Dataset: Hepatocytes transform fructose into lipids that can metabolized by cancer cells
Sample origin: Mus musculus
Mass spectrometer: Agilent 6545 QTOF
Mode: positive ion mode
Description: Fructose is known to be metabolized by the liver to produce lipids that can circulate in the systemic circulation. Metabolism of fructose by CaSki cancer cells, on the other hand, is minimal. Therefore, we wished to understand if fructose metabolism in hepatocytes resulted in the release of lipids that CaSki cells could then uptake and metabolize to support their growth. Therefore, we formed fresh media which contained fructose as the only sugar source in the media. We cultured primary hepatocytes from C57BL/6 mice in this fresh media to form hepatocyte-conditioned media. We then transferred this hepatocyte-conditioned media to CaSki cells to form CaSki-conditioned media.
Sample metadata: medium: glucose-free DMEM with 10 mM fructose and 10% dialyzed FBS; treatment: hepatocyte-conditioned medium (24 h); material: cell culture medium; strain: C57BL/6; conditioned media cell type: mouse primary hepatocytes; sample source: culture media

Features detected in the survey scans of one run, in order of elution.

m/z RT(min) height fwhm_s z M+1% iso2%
412.9 1.66 3.4e2 9 - - -
990.7 1.67 4.5e2 24 - - -
150.1 1.68 3.3e2 6 - - -
222.1 1.69 4.6e2 6 - - -
310.2 1.71 4.9e2 4 - - -
528.9 1.71 3.8e2 7 - - -
398.3 1.71 3.2e2 5 - - -
403.2 1.72 4.3e2 7 - - -
230.2 1.73 4.0e2 4 - - -
462.8 1.73 3.5e2 12 - - -
244.2 1.74 4.7e2 3 - - -
1100.8 1.74 3.5e2 6 - - -
225.1 1.74 5.3e2 6 - - -
786.8 1.74 2.6e2 4 - - -
265.1 1.77 4.3e2 7 - - -
466.2 1.78 3.7e2 4 - - -
446.0 1.78 5.5e2 8 - - -
434.8 1.78 3.9e2 7 - - -
209.2 1.80 3.5e2 10 - - -
456.3 1.82 3.6e2 6 - - -
668.5 1.83 4.8e2 7 - - -
264.9 1.83 3.3e2 10 - - -
572.4 1.83 2.9e2 5 - - -
251.2 1.83 2.7e2 6 - - -
1012.7 1.83 2.5e2 5 - - -
638.8 1.83 5.4e2 27 - - -
445.6 1.83 5.1e2 20 - - -
668.0 1.84 4.7e2 13 - - -
236.9 1.84 2.6e2 3 - - -
193.1 1.85 4.8e2 13 - - -
398.3 1.85 4.6e2 7 - - -
1166.7 1.85 4.1e2 20 - - -
279.2 1.86 4.6e2 5 - - -
412.9 1.86 3.5e2 5 - - -
240.2 1.86 2.9e2 3 - - -
211.2 1.87 5.7e2 7 - - -
239.2 1.87 5.0e2 5 - - -
848.5 1.87 4.2e2 40 - - -
390.9 1.87 3.3e2 5 - - -
1342.7 1.87 3.2e2 8 - - -
786.8 1.87 2.5e2 2 - - -
447.3 1.88 4.8e2 12 - - -
716.4 1.88 4.0e2 20 - - -
373.2 1.88 5.2e2 4 - - -
248.2 1.88 4.2e2 6 - - -
514.4 1.88 3.5e2 6 - - -
892.5 1.89 3.3e2 12 - - -
656.4 1.90 2.6e2 4 - - -
246.2 1.91 4.6e2 3 - - -
189.1 1.92 5.6e2 6 - - -
508.2 1.92 3.8e2 3 - - -
157.1 1.92 2.5e2 3 - - -
266.1 1.93 3.0e2 3 - - -
445.2 1.93 5.7e2 9 - - -
219.2 1.93 5.5e2 7 - - -
504.3 1.93 5.4e2 7 - - -
528.4 1.93 3.4e2 8 - - -
527.3 1.94 3.2e2 4 - - -
533.3 1.97 4.1e2 5 - - -
158.2 1.98 4.7e2 3 - - -
418.2 1.98 4.4e2 7 - - -
535.3 1.98 4.2e2 10 - - -
283.1 1.98 3.6e2 3 - - -
491.3 1.99 5.6e2 12 - - -
557.3 1.99 3.2e2 4 - - -
409.3 2.00 3.4e2 4 - - -
764.8 2.01 2.8e2 3 - - -
412.9 2.03 4.4e2 17 - - -
876.5 2.03 3.9e2 6 - - -
892.5 2.03 3.5e2 5 - - -
357.2 2.04 4.5e2 5 - - -
513.3 2.04 3.8e2 6 - - -
716.4 2.06 4.5e2 7 - - -
588.8 2.06 3.8e2 13 - - -
832.5 2.07 5.7e2 9 - - -
788.5 2.08 5.0e2 12 - - -
469.3 2.08 3.6e2 3 - - -
1342.7 2.08 2.6e2 6 - - -
744.5 2.09 5.7e2 8 - - -
247.2 2.09 3.9e2 3 - - -
612.4 2.14 3.8e2 7 - - -
588.8 2.14 3.7e2 3 - - -
1496.6 2.15 4.4e2 135 - - -
716.4 2.15 4.0e2 7 - - -
1518.6 2.15 2.6e2 8 - - -
514.4 2.16 4.8e2 7 - - -
269.2 2.17 3.7e2 7 - - -
515.4 2.18 3.6e2 3 - - -
880.8 2.18 3.3e2 7 - - -
656.4 2.20 5.1e2 9 - - -
389.3 2.21 4.0e2 4 - - -
158.2 2.22 4.8e2 6 - - -
502.3 2.22 4.2e2 5 - - -
515.4 2.22 3.3e2 3 - - -
415.2 2.22 4.5e2 6 - - -
240.2 2.22 4.3e2 4 - - -
764.8 2.24 2.9e2 8 - - -
270.3 2.27 5.0e2 7 - - -
484.0 2.28 5.0e2 6 - - -
267.2 2.28 3.4e2 6 - - -
725.5 2.29 3.6e2 2 - - -
725.0 2.32 4.0e2 4 - - -
760.5 2.32 4.4e2 57 - - -
214.9 2.32 3.1e2 2 - - -
254.3 2.32 3.1e2 4 - - -
499.3 2.34 4.3e2 8 - - -
295.2 2.35 3.3e2 11 - - -
1672.6 2.36 2.7e2 3 - - -
572.4 2.37 3.4e2 6 - - -
184.2 2.37 3.1e2 3 - - -
431.2 2.39 5.4e2 7 - - -
331.1 2.40 5.4e2 5 - - -
279.2 2.42 3.1e2 3 - - -
386.2 2.42 2.8e2 5 - - -
369.2 2.43 5.8e2 8 - - -
390.9 2.43 3.9e2 33 - - -
249.1 2.43 3.7e2 5 - - -
357.3 2.46 5.7e2 4 - - -
880.8 2.46 3.5e2 2 - - -
588.8 2.46 3.5e2 6 - - -
1452.7 2.47 4.4e2 29 - - -
440.9 2.47 3.9e2 17 - - -
566.8 2.47 3.1e2 3 - - -
279.2 2.47 2.8e2 5 - - -
393.8 2.48 5.0e2 8 - - -
313.2 2.48 4.7e2 2 - - -
251.1 2.49 3.9e2 4 - - -
716.4 2.49 3.3e2 4 - - -
1320.7 2.50 5.6e2 222 - - -
1166.7 2.51 2.6e2 5 - - -
251.2 2.52 4.7e2 6 - - -
295.2 2.52 4.4e2 12 - - -
1078.8 2.53 5.5e2 126 - - -
473.4 2.53 4.4e2 7 - - -
334.3 2.54 5.3e2 7 - - -
256.3 2.54 5.0e2 17 - - -
412.9 2.54 3.8e2 66 - - -
214.9 2.55 3.5e2 7 - - -
515.4 2.56 4.7e2 13 - - -
219.1 2.58 3.7e2 7 - - -
848.5 2.58 2.8e2 4 - - -
674.5 2.62 5.0e2 10 - - -
804.5 2.66 3.9e2 19 - - -
704.9 2.67 5.6e2 112 - - -
600.4 2.67 4.3e2 10 - - -
231.3 2.68 3.2e2 6 - - -
848.5 2.68 3.2e2 4 - - -
1452.7 2.70 3.5e2 13 - - -
386.2 2.70 2.7e2 5 - - -
370.2 2.71 4.4e2 4 - - -
457.3 2.71 4.3e2 7 - - -
1254.7 2.71 3.4e2 41 - - -
572.4 2.72 2.7e2 3 - - -
313.1 2.73 3.8e2 9 - - -
251.1 2.76 4.9e2 7 - - -
410.2 2.76 2.8e2 3 - - -
848.5 2.78 3.0e2 2 - - -
880.8 2.78 2.9e2 6 - - -
716.4 2.83 3.5e2 15 - - -
302.3 2.85 4.4e2 7 - - -
880.8 2.87 2.5e2 4 - - -
592.3 2.88 5.5e2 8 - - -
278.2 2.88 4.4e2 6 - - -
606.3 2.89 4.8e2 8 - - -
990.7 2.90 2.9e2 3 - - -
242.9 2.91 4.5e2 12 - - -
609.9 2.91 3.4e2 7 - - -
214.9 2.93 2.8e2 6 - - -
587.4 2.95 4.8e2 12 - - -
603.4 2.95 4.0e2 5 - - -
804.5 2.95 3.2e2 3 - - -
732.5 2.96 3.3e2 3 - - -
565.4 2.97 5.3e2 13 - - -
658.5 2.97 3.3e2 8 - - -
258.3 2.98 4.5e2 8 - - -
572.4 2.98 2.7e2 4 - - -
543.8 2.99 3.4e2 11 - - -
565.9 3.02 4.2e2 11 - - -
581.4 3.03 5.5e2 7 - - -
566.8 3.03 3.7e2 30 - - -
588.8 3.03 3.7e2 31 - - -
200.2 3.03 3.5e2 5 - - -
486.3 3.04 4.6e2 7 - - -
880.8 3.04 2.6e2 5 - - -
559.4 3.05 5.7e2 6 - - -
500.3 3.05 5.3e2 7 - - -
277.2 3.05 4.8e2 26 - - -
559.9 3.05 4.3e2 2 - - -
521.8 3.05 3.2e2 3 - - -
1024.6 3.05 3.1e2 5 - - -
399.2 3.05 5.2e2 7 - - -
219.2 3.07 5.8e2 5 - - -
980.6 3.07 4.3e2 12 - - -
537.9 3.08 3.3e2 7 - - -
764.8 3.08 3.0e2 7 - - -
1254.7 3.08 2.9e2 8 - - -
499.3 3.09 5.2e2 13 - - -
640.4 3.09 3.8e2 9 - - -
716.4 3.09 3.2e2 5 - - -
1166.7 3.09 2.9e2 3 - - -
